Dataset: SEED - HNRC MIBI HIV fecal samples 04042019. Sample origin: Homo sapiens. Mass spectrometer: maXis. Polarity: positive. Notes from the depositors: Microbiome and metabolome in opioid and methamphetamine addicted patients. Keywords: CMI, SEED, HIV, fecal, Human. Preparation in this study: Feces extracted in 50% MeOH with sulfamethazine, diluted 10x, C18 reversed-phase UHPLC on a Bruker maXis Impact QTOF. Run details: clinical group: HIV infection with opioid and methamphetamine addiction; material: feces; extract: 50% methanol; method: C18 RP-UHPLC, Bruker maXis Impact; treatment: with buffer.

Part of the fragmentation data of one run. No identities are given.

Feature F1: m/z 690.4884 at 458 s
89.059 5
115.076 100
116.081 6
133.087 5
165.093 10
233.190 15
259.210 5
277.222 27
552.542 5
690.488 31

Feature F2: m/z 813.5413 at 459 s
133.088 1
177.116 1
372.250 1
552.532 1
553.556 1
810.585 2
813.542 100

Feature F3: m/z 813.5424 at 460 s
89.060 1
133.086 1
177.117 1
334.291 1
372.254 1
810.591 2
811.568 1
813.542 100

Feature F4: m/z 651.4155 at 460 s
80.949 2
651.416 100

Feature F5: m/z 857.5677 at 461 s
853.590 2
854.604 3
855.614 2
857.569 100

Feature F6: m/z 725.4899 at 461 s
89.060 1
722.532 1
725.489 100

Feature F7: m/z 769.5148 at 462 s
766.545 1
769.516 100

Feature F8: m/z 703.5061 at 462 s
89.060 23
121.068 7
133.086 45
147.083 12
165.091 18
177.116 13
184.075 100
185.079 7
209.116 7
221.153 16
233.195 13
259.207 8
265.166 8
277.220 23
289.254 7
333.283 15
535.322 8
647.439 6

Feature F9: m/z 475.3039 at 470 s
251.049 60
252.054 9
307.111 61
308.113 19
363.176 43
364.178 13
365.182 5
419.240 7
475.310 100

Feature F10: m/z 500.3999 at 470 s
89.061 41
121.066 79
128.955 30
133.087 47
165.092 64
177.113 28
233.190 26
315.186 94
316.182 27
441.222 28
497.287 100
498.287 55

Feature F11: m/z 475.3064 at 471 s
251.049 61
252.055 8
307.112 61
308.119 8
363.177 67
364.176 12
417.304 4
475.309 100

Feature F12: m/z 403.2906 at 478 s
125.019 3
319.204 3
337.214 4
400.401 2
403.290 100
